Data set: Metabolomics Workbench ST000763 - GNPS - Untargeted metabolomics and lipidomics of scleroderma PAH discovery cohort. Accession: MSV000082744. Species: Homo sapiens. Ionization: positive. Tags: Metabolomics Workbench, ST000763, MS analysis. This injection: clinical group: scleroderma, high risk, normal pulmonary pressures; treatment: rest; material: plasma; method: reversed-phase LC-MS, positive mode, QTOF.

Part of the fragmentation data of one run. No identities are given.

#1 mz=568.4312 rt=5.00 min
msms = [(133.103,19),(282.269,28),(346.225,31),(401.298,33),(476.350,54),(510.329,38),(533.444,19),(550.440,58),(551.320,39),(568.431,999)]

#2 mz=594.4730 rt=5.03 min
msms = [(100.114,440),(100.124,73),(184.074,132),(487.037,54),(559.461,345),(594.473,999)]

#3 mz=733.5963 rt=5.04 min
msms = [(184.073,297),(675.544,999),(733.594,149)]

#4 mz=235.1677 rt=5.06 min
msms = [(57.074,85),(100.110,36),(112.046,31),(123.048,32),(133.082,33),(135.082,17),(179.106,184),(235.168,999)]

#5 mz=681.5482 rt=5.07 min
msms = [(468.473,32),(474.471,22),(498.482,148),(509.188,19),(565.254,21),(621.310,122),(622.479,299),(639.307,22),(681.553,999)]

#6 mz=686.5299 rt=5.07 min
msms = [(184.073,374),(492.484,63),(514.461,291),(638.453,533),(656.996,55),(657.530,66),(675.542,999),(686.533,449)]

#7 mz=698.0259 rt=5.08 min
msms = [(514.460,680),(515.466,184),(638.451,999),(639.454,312),(698.022,170)]

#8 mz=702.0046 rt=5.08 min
msms = [(184.074,34),(280.269,17),(456.262,33),(456.277,46),(474.473,109),(492.453,17),(492.476,72),(669.396,61),(672.475,81),(702.005,999)]

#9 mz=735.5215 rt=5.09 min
msms = [(184.073,222),(185.075,63),(552.474,49),(617.173,67),(675.965,43),(676.546,135),(677.546,999),(697.512,76),(705.516,98),(735.524,252)]

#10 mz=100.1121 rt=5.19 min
msms = [(53.042,47),(55.058,999),(83.088,754),(100.115,619)]

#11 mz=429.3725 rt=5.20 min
msms = [(59.066,71),(100.113,169),(101.113,97),(165.091,999),(205.118,86),(370.258,232),(411.274,49)]

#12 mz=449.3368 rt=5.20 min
msms = [(59.064,999),(84.079,64),(149.021,57),(301.137,54),(350.342,419),(350.359,87),(366.164,119),(419.235,517)]

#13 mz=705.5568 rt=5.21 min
msms = [(163.110,63),(184.073,999),(185.076,390),(186.077,519),(187.079,163),(188.077,46),(219.174,211),(632.337,148),(688.417,50),(701.559,51)]

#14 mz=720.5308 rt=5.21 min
msms = [(100.112,28),(184.073,56),(280.265,14),(461.793,22),(500.484,68),(518.491,52),(621.348,89),(680.434,28),(690.998,57),(720.533,999)]

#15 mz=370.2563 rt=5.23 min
msms = [(86.098,27),(88.115,14),(118.920,76),(162.946,290),(184.073,40),(222.026,99),(262.256,85),(264.269,80),(361.251,170),(370.257,999)]

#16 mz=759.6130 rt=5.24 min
msms = [(184.074,271),(701.560,999),(759.606,187)]

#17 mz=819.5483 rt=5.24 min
msms = [(217.158,80),(219.174,290),(220.178,275),(565.352,309),(566.348,254),(634.332,114),(690.402,168),(746.480,83),(784.516,266),(819.551,999)]

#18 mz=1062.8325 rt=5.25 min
msms = [(184.072,116),(664.467,123),(701.559,999),(723.538,899),(724.537,48),(1062.820,825)]

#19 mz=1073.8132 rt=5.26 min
msms = [(664.468,147),(723.543,999),(724.545,48),(1073.813,736)]

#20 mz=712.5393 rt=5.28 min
msms = [(59.063,123),(184.073,406),(518.488,46),(529.475,79),(540.473,228),(613.374,53),(653.470,193),(664.470,488),(682.999,65),(701.560,999)]

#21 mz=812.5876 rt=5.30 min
msms = [(184.073,151),(754.537,999),(812.599,299)]

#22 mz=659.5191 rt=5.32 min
msms = [(262.255,100),(500.486,343),(518.494,999),(641.497,135),(659.513,826)]

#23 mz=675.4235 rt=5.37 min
msms = [(184.072,603),(675.423,999)]

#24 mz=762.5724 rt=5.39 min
msms = [(184.072,164),(704.517,999),(762.577,684)]

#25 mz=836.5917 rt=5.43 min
msms = [(184.074,117),(778.541,999),(836.597,277)]

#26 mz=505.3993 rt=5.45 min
msms = [(59.063,491),(100.118,48),(422.253,33),(470.363,35),(505.399,999)]

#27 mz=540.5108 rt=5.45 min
msms = [(59.063,162),(100.111,58),(505.464,22),(540.504,999)]

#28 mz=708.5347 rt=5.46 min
msms = [(88.114,94),(184.075,46),(488.471,43),(488.495,17),(506.496,30),(593.524,38),(621.312,20),(673.353,16),(691.387,25),(708.535,999)]

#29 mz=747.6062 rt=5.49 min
msms = [(184.074,433),(689.560,707),(729.593,32),(747.604,999)]

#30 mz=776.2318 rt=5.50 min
msms = [(184.075,195),(281.049,226),(355.070,448),(371.103,440),(429.092,193),(445.120,194),(593.455,521),(617.187,226),(717.438,287),(776.233,999)]

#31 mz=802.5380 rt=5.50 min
msms = [(184.073,20),(219.175,317),(220.178,129),(619.469,49),(743.459,74),(785.531,69),(802.545,999)]

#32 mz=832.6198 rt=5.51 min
msms = [(184.074,319),(609.275,49),(647.455,157),(676.447,78),(687.485,204),(731.538,110),(733.535,46),(750.563,59),(772.493,53),(774.563,999)]

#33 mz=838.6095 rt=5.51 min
msms = [(184.073,104),(753.523,50),(780.555,999),(838.608,239)]

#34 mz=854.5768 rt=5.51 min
msms = [(183.099,181),(184.076,336),(229.145,109),(247.153,70),(669.427,71),(754.538,311),(754.563,100),(755.544,999),(794.494,135),(810.490,236)]

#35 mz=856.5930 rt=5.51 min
msms = [(183.101,67),(184.074,420),(593.412,112),(633.428,169),(662.422,79),(711.517,122),(755.536,157),(796.484,151),(798.566,999),(826.507,66)]

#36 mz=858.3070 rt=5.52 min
msms = [(100.113,179),(184.072,144),(427.244,45),(624.502,82),(713.510,88),(752.537,100),(776.506,91),(776.527,51),(779.433,122),(858.300,999)]

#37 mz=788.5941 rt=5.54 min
msms = [(184.073,146),(730.538,999),(788.592,211)]

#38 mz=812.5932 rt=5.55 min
msms = [(184.073,134),(754.537,999)]

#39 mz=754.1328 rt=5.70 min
msms = [(184.073,999),(666.479,102),(668.476,51),(703.594,121),(704.573,135),(725.547,96),(725.569,88),(726.547,60),(726.572,130),(727.570,158)]

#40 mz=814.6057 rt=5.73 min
msms = [(184.073,130),(756.555,999),(814.606,203)]

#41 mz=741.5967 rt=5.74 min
msms = [(184.073,870),(552.504,83),(666.487,116),(667.491,89),(682.455,999),(703.569,360),(704.574,258),(725.555,383),(726.548,221),(726.578,115)]

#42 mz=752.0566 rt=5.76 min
msms = [(184.074,999),(185.068,52),(185.082,163),(595.449,140),(666.478,345),(666.502,444),(703.569,406),(719.435,705),(725.542,270),(725.575,760)]

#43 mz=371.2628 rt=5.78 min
msms = [(118.923,102),(135.928,69),(162.947,371),(222.023,111),(239.145,39),(264.261,124),(264.278,41),(361.122,48),(362.256,369),(371.263,999)]

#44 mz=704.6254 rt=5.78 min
msms = [(125.000,96),(184.073,999),(185.076,448),(686.568,186),(702.331,70)]

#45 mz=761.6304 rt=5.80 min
msms = [(184.073,257),(703.576,999),(761.625,165)]

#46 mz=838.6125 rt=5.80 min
msms = [(184.073,120),(780.555,999),(838.604,207)]

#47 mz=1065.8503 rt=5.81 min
msms = [(184.074,143),(542.490,50),(666.478,113),(703.572,999),(704.575,54),(725.558,651),(1065.845,312)]

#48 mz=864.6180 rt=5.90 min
msms = [(184.074,113),(604.539,136),(806.570,999),(864.620,294)]

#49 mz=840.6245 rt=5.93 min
msms = [(184.073,123),(782.569,999),(840.613,276)]

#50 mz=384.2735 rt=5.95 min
msms = [(118.920,36),(162.947,230),(184.072,26),(222.022,79),(262.251,128),(264.270,21),(292.303,22),(369.272,21),(375.268,261),(384.273,999)]

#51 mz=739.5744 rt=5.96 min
msms = [(556.507,134),(597.487,17),(598.492,116),(668.498,22),(680.497,212),(692.504,20),(725.554,26),(726.561,50),(727.564,41),(739.568,999)]

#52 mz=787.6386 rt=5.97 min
msms = [(184.072,325),(729.589,999)]

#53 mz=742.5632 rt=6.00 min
msms = [(184.072,153),(185.074,30),(601.510,265),(693.498,27),(724.573,40),(725.498,26),(730.577,39),(732.572,36),(733.538,26),(742.555,999)]

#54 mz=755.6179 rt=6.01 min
msms = [(146.982,64),(184.073,999),(550.489,114),(571.467,59),(572.473,360),(695.470,43),(696.464,539)]

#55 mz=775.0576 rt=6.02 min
msms = [(184.076,80),(444.228,26),(522.522,160),(550.336,29),(617.398,62),(623.500,60),(684.467,53),(754.509,26),(770.560,26),(775.053,999)]

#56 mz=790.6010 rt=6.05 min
msms = [(184.073,326),(649.517,71),(732.552,999)]

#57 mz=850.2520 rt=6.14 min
msms = [(184.076,97),(223.061,80),(281.048,144),(355.074,508),(371.099,280),(429.087,247),(445.117,188),(782.564,528),(815.222,147),(850.246,999)]

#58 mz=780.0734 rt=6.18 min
msms = [(184.073,531),(185.077,68),(597.487,96),(721.476,130),(758.569,682),(759.571,999),(760.574,481)]

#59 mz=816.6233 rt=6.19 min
msms = [(184.073,161),(758.568,999),(816.616,256)]

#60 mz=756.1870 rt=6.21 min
msms = [(184.073,999),(185.079,52)]

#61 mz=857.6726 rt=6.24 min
msms = [(184.073,107),(758.569,999)]

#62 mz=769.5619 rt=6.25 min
msms = [(184.073,365),(579.536,70),(580.538,574),(597.484,127),(721.476,159),(758.568,999),(759.571,91)]

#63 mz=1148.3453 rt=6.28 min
msms = [(184.072,70),(597.486,49),(721.485,74),(758.571,738),(759.574,85),(780.553,999),(781.556,61)]

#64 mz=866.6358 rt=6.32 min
msms = [(184.075,119),(808.586,999),(866.634,315)]

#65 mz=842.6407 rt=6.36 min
msms = [(184.074,139),(784.585,999),(842.633,291)]

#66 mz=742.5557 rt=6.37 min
msms = [(184.074,130),(600.506,42),(601.516,670),(742.559,999)]

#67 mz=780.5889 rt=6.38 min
msms = [(146.983,41),(184.073,999),(575.508,53),(597.484,285),(625.520,49),(639.523,44),(721.475,399),(758.568,668),(759.569,695)]

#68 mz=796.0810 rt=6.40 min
msms = [(184.073,999),(623.504,88),(624.502,54),(747.492,96),(748.499,68),(784.586,551),(785.587,544),(796.073,120)]

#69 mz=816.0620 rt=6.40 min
msms = [(184.073,689),(478.333,61),(527.336,60),(528.347,51),(675.530,64),(687.935,45),(758.570,252),(799.544,45),(806.556,66),(816.056,999)]

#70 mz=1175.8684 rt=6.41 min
msms = [(184.073,82),(758.564,80),(782.572,82),(784.585,999),(785.584,158),(785.616,56),(806.548,52),(807.573,52),(807.589,57),(808.577,94)]

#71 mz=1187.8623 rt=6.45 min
msms = [(184.073,120),(772.581,152),(773.585,104),(784.583,999),(785.592,437),(786.598,71),(806.565,781),(807.570,450),(809.592,67),(1187.855,724)]

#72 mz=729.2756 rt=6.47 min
msms = [(184.070,999)]

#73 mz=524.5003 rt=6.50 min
msms = [(236.236,368),(238.257,40),(250.253,327),(254.245,69),(488.479,84),(506.494,999),(524.503,166)]

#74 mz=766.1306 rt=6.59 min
msms = [(184.073,461),(625.516,999),(707.496,62),(760.587,151)]

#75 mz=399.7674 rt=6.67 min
msms = [(295.195,168),(321.210,999),(399.770,410)]

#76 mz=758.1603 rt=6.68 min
msms = [(184.073,999)]

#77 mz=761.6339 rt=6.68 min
msms = [(86.098,40),(125.000,97),(184.072,999),(185.075,408),(759.158,144)]

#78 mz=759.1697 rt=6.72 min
msms = [(184.073,999),(185.076,101)]

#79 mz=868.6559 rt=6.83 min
msms = [(184.073,99),(810.596,999),(868.647,211)]

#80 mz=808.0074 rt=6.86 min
msms = [(184.073,754),(185.076,75),(603.534,46),(625.516,263),(651.534,43),(749.510,255),(786.598,999),(787.608,819),(788.604,295)]

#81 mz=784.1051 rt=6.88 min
msms = [(184.074,999),(185.077,79)]

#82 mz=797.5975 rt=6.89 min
msms = [(184.074,999),(185.077,125),(608.569,65),(625.518,57),(749.509,76),(786.601,510)]

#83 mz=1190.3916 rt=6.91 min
msms = [(184.074,72),(749.510,90),(786.604,999),(787.606,163),(788.596,87),(808.582,983),(809.579,83)]

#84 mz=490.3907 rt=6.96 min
msms = [(83.089,30),(100.114,565),(391.282,54),(455.234,106),(490.395,999)]

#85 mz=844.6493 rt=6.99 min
msms = [(184.073,158),(786.602,999)]

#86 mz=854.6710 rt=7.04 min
msms = [(184.073,139),(796.617,999)]

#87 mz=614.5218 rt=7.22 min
msms = [(100.112,289),(279.114,39),(281.015,67),(295.031,40),(563.339,167),(579.368,135),(579.388,73),(597.371,57),(605.318,109),(614.518,999)]

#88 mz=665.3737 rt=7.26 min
msms = [(159.079,86),(215.144,195),(241.060,97),(271.208,144),(361.101,125),(511.202,185),(567.262,636),(605.308,320),(623.327,999),(665.371,356)]

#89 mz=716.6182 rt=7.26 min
msms = [(100.112,446),(321.211,221),(327.290,156),(339.291,999),(356.981,154),(378.278,417),(390.279,181),(506.368,306),(575.508,172),(575.537,289)]

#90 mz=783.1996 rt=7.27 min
msms = [(184.071,999),(760.587,196)]

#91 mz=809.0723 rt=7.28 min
msms = [(184.073,999),(624.566,281),(625.560,432),(625.584,770),(748.563,231),(749.487,154),(749.562,849),(749.601,192),(785.662,118),(788.619,237)]

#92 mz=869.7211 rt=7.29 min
msms = [(184.073,159),(811.669,999),(869.720,142)]

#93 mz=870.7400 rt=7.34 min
msms = [(184.073,128),(811.561,123),(812.651,999)]

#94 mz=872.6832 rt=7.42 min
msms = [(184.073,138),(814.632,999)]

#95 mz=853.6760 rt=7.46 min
msms = [(184.074,24),(363.288,16),(670.608,83),(754.568,70),(790.660,23),(793.535,41),(794.520,24),(794.600,108),(795.618,70),(853.674,999)]

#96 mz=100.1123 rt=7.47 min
msms = [(55.058,999),(83.087,833),(100.114,690)]

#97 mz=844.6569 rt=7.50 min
msms = [(184.073,99),(664.622,124),(682.633,317),(785.544,124),(786.600,999)]

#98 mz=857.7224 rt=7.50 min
msms = [(184.073,171),(799.665,999),(857.712,248)]

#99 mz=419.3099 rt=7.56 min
msms = [(86.096,12),(149.022,60),(162.946,140),(184.072,24),(222.021,55),(240.032,14),(262.249,75),(293.183,20),(410.308,169),(419.310,999)]

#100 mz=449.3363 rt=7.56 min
msms = [(59.063,115),(162.948,46),(222.020,61),(262.252,58),(410.305,183),(419.311,999),(419.811,114),(449.335,192)]

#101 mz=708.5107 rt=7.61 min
msms = [(439.197,150),(495.246,40),(495.262,261),(551.321,248),(551.343,70),(567.564,57),(607.389,358),(663.455,585),(667.226,200),(708.505,999)]

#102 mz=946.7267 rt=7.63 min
msms = [(184.077,79),(236.236,76),(264.270,138),(586.583,83),(604.600,999),(622.611,199),(784.650,60),(886.636,422),(928.715,915),(946.739,437)]

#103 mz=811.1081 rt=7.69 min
msms = [(184.073,294),(626.566,40),(626.586,48),(627.588,657),(750.596,87),(751.578,999),(752.569,55),(787.667,88),(808.584,51),(811.113,44)]

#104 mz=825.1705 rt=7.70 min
msms = [(184.072,494),(652.602,137),(653.606,110),(776.590,265),(777.595,197),(813.679,999),(814.687,792),(819.650,49),(825.169,511)]

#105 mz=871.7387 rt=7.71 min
msms = [(184.073,164),(813.682,999),(871.735,153)]

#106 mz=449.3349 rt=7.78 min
msms = [(59.063,507),(84.084,55),(350.340,223),(366.207,142),(419.315,274),(419.337,91),(419.353,91),(428.823,31),(449.336,999)]

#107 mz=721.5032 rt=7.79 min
msms = [(59.065,25),(184.075,57),(579.535,68),(580.537,433),(721.506,999)]

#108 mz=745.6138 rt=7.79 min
msms = [(184.073,102),(586.594,139),(604.604,466),(727.587,23),(727.615,29),(745.609,999)]

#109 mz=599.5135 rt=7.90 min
msms = [(59.064,246),(326.290,16),(564.525,116),(599.513,999)]

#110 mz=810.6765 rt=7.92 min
msms = [(184.073,490),(262.254,53),(264.270,152),(612.609,152),(627.592,75),(630.617,443),(648.631,58),(751.584,207),(792.671,999)]

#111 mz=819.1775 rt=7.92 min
msms = [(184.073,838),(764.590,193),(765.594,126),(776.595,215),(777.601,292),(801.682,999),(802.690,603),(813.686,904),(814.693,824),(819.172,897)]

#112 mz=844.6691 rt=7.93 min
msms = [(184.073,162),(786.598,999),(844.664,978)]

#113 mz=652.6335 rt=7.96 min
msms = [(59.063,131),(264.274,45),(355.308,27),(535.558,33),(553.573,114),(576.578,40),(616.587,30),(617.541,98),(634.618,80),(652.632,999)]

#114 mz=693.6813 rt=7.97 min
msms = [(236.237,193),(558.561,89),(576.570,999),(594.580,321),(693.683,228)]

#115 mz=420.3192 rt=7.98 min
msms = [(162.947,135),(222.018,72),(264.271,99),(297.005,51),(313.000,151),(325.049,88),(403.170,59),(403.234,71),(411.314,293),(420.319,999)]

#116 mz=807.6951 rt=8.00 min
msms = [(184.074,41),(387.286,7),(618.626,13),(624.509,19),(624.579,8),(624.627,44),(730.482,9),(748.482,7),(748.618,175),(807.692,999)]

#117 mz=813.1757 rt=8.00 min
msms = [(184.073,999),(632.638,67),(640.602,145),(641.609,147),(650.632,110),(764.594,245),(765.598,178),(801.687,798),(802.688,761),(813.174,508)]

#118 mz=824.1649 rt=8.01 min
msms = [(640.603,619),(641.601,96),(764.590,999),(765.598,228),(824.163,152)]
